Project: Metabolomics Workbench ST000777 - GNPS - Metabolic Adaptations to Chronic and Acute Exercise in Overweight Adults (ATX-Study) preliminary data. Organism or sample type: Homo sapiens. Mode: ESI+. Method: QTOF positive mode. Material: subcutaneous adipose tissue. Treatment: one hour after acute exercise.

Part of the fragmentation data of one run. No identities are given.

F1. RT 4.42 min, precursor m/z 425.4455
mass         Abundance
-------------------------
88.113       100
239.150      10
408.345      5
88.081       5
280.161      5
244.921      4
59.064       4
408.327      4
327.291      4
102.128      3

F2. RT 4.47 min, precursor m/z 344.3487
mass         Abundance
-------------------------
344.351      100
327.079      53
327.011      18
327.202      12
98.985       10
251.000      10
174.992      8
215.023      3
251.049      3
89.062       2
233.040      2

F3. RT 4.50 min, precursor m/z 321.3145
mass         Abundance
-------------------------
321.318      100
200.969      32
83.086       3
55.057       3

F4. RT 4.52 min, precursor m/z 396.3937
mass         Abundance
-------------------------
396.395      100
59.063       76
379.348      10
338.349      9
88.117       6
169.901      3
267.147      2

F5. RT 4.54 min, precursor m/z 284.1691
mass         Abundance
-------------------------
267.140      100
239.147      94
284.170      82
89.062       40
239.159      40
133.087      38
195.126      26
73.028       6
177.113      5

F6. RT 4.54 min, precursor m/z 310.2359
mass         Abundance
-------------------------
181.087      100
293.204      57
293.124      57
293.170      57
88.116       47
87.044       46
249.982      26
101.059      17

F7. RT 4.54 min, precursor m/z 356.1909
mass         Abundance
-------------------------
356.192      100
339.348      47
283.176      37
227.131      36
338.348      17
311.175      15
121.064      10
322.315      10
177.113      8
133.086      6
89.061       4
233.189      4
165.090      3
73.034       3

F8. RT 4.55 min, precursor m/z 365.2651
mass         Abundance
-------------------------
365.268      100
304.979      16
203.059      7
244.912      5
180.082      2

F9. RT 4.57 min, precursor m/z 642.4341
mass         Abundance
-------------------------
505.351      100
385.294      81
625.416      77
487.341      51
642.437      51
239.237      24
105.072      7
95.085       5
503.739      4

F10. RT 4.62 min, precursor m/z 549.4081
mass         Abundance
-------------------------
489.249      100
549.409      86
317.107      46
204.983      17
377.127      11
133.099      8
173.133      6
469.336      6
273.110      5
160.991      5
199.145      5
283.208      4
265.006      3

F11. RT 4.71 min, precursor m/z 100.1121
mass         Abundance
-------------------------
55.057       100
100.115      86
83.088       84
58.068       5

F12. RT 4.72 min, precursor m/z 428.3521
mass         Abundance
-------------------------
271.154      100
299.152      87
383.289      81
411.333      70
102.131      24
410.368      21
100.111      21
191.099      19
289.891      18
88.114       14
121.062      11

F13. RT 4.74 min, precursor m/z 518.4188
mass         Abundance
-------------------------
445.391      100
123.118      70
100.118      53

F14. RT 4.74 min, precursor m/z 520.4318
mass         Abundance
-------------------------
102.130      100
297.085      21
355.070      6

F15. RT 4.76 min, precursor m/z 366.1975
mass         Abundance
-------------------------
279.097      100
366.201      73
88.112       19
305.982      14
305.901      11
265.128      7
236.931      6

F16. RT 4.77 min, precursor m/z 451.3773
mass         Abundance
-------------------------
451.383      100
59.063       53
434.219      27
254.156      21
88.113       12
60.084       7

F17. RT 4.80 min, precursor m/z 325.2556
mass         Abundance
-------------------------
88.118       100
283.183      90
59.061       20
84.081       12

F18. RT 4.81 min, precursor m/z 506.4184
mass         Abundance
-------------------------
506.423      100
88.114       60
433.388      22
123.116      9
367.334      5
432.382      3

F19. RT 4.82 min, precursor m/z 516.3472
mass         Abundance
-------------------------
516.353      100
443.374      24
359.202      9
442.376      5
123.115      5
165.092      5
442.363      4
133.088      2
121.064      2
89.061       1
277.207      1

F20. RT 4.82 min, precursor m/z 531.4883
mass         Abundance
-------------------------
531.495      100
141.142      7
88.110       1
219.095      1

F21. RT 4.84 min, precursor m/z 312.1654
mass         Abundance
-------------------------
312.166      100
239.149      97
183.099      41
267.143      39
73.030       24
151.096      17
133.084      13
295.220      11
89.060       11
295.197      10
295.147      8
270.192      6
177.111      5
133.097      4
183.065      3
295.133      3

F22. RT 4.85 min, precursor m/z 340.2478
mass         Abundance
-------------------------
340.247      100
211.096      51
295.176      11
73.031       8
213.130      5
279.961      5
57.077       5
165.092      5
279.893      4
239.146      4
253.159      3
101.061      3
88.115       3
87.045       3
298.141      3
279.992      3
102.125      2
103.042      2
171.076      2
80.951       2
323.165      2
158.996      2

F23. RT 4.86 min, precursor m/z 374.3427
mass         Abundance
-------------------------
374.337      100
339.327      13
357.194      8
88.112       8
149.136      3
253.991      2
256.967      1
102.125      1

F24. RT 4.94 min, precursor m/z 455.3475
mass         Abundance
-------------------------
414.264      100
334.966      41
290.848      19
88.110       11

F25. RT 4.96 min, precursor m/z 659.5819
mass         Abundance
-------------------------
659.582      100
555.331      12
390.849      8
102.127      4
413.279      3

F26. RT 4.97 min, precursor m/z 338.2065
mass         Abundance
-------------------------
338.205      100
88.111       40
255.140      34
321.111      29
321.178      22
84.083       20
278.198      14
215.974      11
152.046      10
277.969      7
254.194      7
143.113      5

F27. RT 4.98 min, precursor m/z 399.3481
mass         Abundance
-------------------------
338.967      100
399.349      90
256.962      33
299.165      23
199.078      15
180.979      9
276.940      7
270.110      7
257.006      7
143.012      6
339.008      6
234.942      5
227.139      5
278.947      4

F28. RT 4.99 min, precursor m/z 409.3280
mass         Abundance
-------------------------
392.285      100
149.023      83
409.329      54
150.024      35
280.157      11
150.033      10
167.031      8
168.036      8
365.020      7
71.090       7
261.162      6
165.086      6
244.957      5
239.136      4
217.060      4
349.046      4
262.158      3

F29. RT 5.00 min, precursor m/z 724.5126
mass         Abundance
-------------------------
724.516      100
625.418      16
100.117      2

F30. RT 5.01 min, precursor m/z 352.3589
mass         Abundance
-------------------------
352.355      100
197.129      10
310.153      9
185.153      7
149.023      6
279.097      6
88.113       5
182.094      3
185.114      2
127.084      2
163.087      2
157.125      1

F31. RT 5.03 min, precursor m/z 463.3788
mass         Abundance
-------------------------
463.375      100
445.359      31
342.023      10
88.113       9
446.110      8
147.062      6
177.092      3
445.387      3
325.995      2

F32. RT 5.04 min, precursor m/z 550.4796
mass         Abundance
-------------------------
490.254      100
317.101      42
550.476      37
490.180      25
88.112       16
221.082      16
490.286      15
205.989      12
318.101      11
489.243      10
265.001      5
204.982      4

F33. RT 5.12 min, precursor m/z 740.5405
mass         Abundance
-------------------------
740.540      100
88.113       23
680.416      17
350.345      3

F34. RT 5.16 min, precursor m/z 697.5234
mass         Abundance
-------------------------
697.520      100
638.445      26
514.459      22
517.469      2
695.301      2

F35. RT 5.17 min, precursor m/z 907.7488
mass         Abundance
-------------------------
517.470      100
907.758      15
647.499      7
283.017      7

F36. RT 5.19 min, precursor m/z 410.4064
mass         Abundance
-------------------------
393.290      100
150.028      61
149.022      54
281.168      26
88.114       23
410.411      23
151.028      21
262.979      12
168.042      12
132.138      9
393.368      9
167.036      8
280.159      7
59.066       7
323.209      7
366.246      6
350.171      6
325.196      5
290.130      5
368.184      4
365.198      4
159.041      4

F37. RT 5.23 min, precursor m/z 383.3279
mass         Abundance
-------------------------
383.332      100
322.988      15
88.113       12
216.962      8
172.983      6
271.158      5
57.080       4
271.173      4
218.914      3
130.932      2
128.057      2
271.148      2
89.119       2
180.976      2

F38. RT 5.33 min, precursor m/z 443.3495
mass         Abundance
-------------------------
443.348      100
383.031      15
339.002      11
383.238      9
305.287      7
198.962      6
190.994      5
339.015      5
287.274      4
88.114       4
69.077       3
322.961      2
311.140      2
256.963      2
257.004      2

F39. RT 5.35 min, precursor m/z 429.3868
mass         Abundance
-------------------------
165.091      100
163.113      13
191.105      12
205.121      12
272.157      12
177.090      12
149.098      11
137.099      10
359.288      7
401.336      7
175.110      7
233.150      7
247.169      6
300.152      6
88.116       6
201.129      6
411.352      6
384.281      6
373.306      5
303.227      5
219.141      5
414.344      5

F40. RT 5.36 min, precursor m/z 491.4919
mass         Abundance
-------------------------
491.491      100
100.113      35
101.115      19
418.403      13
474.461      10
149.022      4
123.118      3
83.089       3
59.065       2
432.351      2
165.088      1
101.073      1
58.067       1

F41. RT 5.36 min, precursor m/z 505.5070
mass         Abundance
-------------------------
505.500      100
59.063       36
432.409      29
445.373      17
432.365      11
422.250      11
115.092      9
463.388      7
432.443      7
149.029      6
123.116      5
432.336      5
431.364      5
427.364      5
417.366      5
301.168      4
165.088      4
488.309      4
114.070      2
84.082       1
263.072      1

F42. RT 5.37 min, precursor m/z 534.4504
mass         Abundance
-------------------------
88.113       100
534.456      95
517.227      26
397.036      7
397.056      7
69.036       4
516.387      4
123.118      4

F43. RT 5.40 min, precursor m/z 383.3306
mass         Abundance
-------------------------
366.371      100
88.117       21
322.967      13
339.008      10
323.226      7
159.125      5

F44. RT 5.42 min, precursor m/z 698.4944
mass         Abundance
-------------------------
698.496      100
653.463      64
119.084      3

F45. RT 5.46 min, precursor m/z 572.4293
mass         Abundance
-------------------------
572.427      100
429.375      50
554.432      11
165.094      10
413.274      7
447.390      6
416.350      2
410.270      2

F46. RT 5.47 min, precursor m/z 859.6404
mass         Abundance
-------------------------
413.267      100
859.640      40
469.365      15
469.331      8

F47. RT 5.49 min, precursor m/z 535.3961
mass         Abundance
-------------------------
207.137      100
235.132      78
535.388      31
88.115       26
89.110       25
440.135      18
414.941      9
88.119       8
189.124      6

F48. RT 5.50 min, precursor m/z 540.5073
mass         Abundance
-------------------------
540.501      100
88.113       53
133.090      18
59.066       18
129.061      10
100.111      9
123.078      5

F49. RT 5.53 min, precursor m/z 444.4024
mass         Abundance
-------------------------
427.378      100
427.308      63
444.398      53
185.117      43
315.176      38
399.222      23
315.254      19
209.114      7
297.235      6
133.084      6
121.067      5
277.222      5
139.111      5
165.092      4
321.238      4
89.063       4
203.138      3

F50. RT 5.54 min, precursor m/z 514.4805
mass         Abundance
-------------------------
514.483      100
88.115       84
415.366      39
413.256      23

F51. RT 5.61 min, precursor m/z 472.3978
mass         Abundance
-------------------------
315.181      100
414.348      53
427.304      35
472.400      30
414.365      13
277.211      10
89.063       9

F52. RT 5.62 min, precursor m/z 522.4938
mass         Abundance
-------------------------
522.492      100
132.138      22
449.407      14
132.152      6
446.377      5
86.099       2
88.116       1
139.074      1
435.273      1

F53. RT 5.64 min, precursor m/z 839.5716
mass         Abundance
-------------------------
579.534      100
839.573      34
822.557      6
253.257      3
449.346      3

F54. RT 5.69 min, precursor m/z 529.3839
mass         Abundance
-------------------------
469.363      100
529.388      37
451.351      12

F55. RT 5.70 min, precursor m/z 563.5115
mass         Abundance
-------------------------
563.514      100
446.375      27
490.439      15
173.077      12
88.119       10
123.119      4

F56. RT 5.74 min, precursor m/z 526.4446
mass         Abundance
-------------------------
491.404      100
526.441      91
337.277      44
339.282      37
509.408      21
229.181      18
227.170      16
229.172      14
509.443      11
100.114      9
491.424      7
100.108      3

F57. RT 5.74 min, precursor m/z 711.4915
mass         Abundance
-------------------------
711.500      100
59.065       4

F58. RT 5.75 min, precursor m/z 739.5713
mass         Abundance
-------------------------
739.564      100
556.501      15
598.484      10
680.493      2
59.064       1
184.070      1
533.511      1
680.512      1
146.979      1

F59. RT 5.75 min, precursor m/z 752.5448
mass         Abundance
-------------------------
752.536      100
693.466      10
637.464      10
569.454      9
362.216      7
412.419      4
100.116      4

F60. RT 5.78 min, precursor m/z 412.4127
mass         Abundance
-------------------------
412.413      100
212.238      37
100.115      35
227.199      25
230.247      21
88.113       15
310.140      8
283.202      7
395.382      6
348.325      6
71.089       4
60.082       3

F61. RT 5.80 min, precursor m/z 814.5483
mass         Abundance
-------------------------
629.539      100
814.544      99
627.526      22
628.538      20
756.543      18
342.309      8
756.573      7
341.300      7
184.072      4
343.310      3

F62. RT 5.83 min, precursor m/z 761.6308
mass         Abundance
-------------------------
703.574      100
184.073      36
576.505      18

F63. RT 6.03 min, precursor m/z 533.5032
mass         Abundance
-------------------------
533.502      100
460.410      15
207.140      5
123.117      3
155.069      3
515.370      3
237.154      2
235.133      2
432.414      2
253.145      2
516.387      2
113.058      2
394.373      2
171.137      2
263.234      1
137.057      1
394.357      1
81.076       1
459.396      1
57.076       1
193.121      1
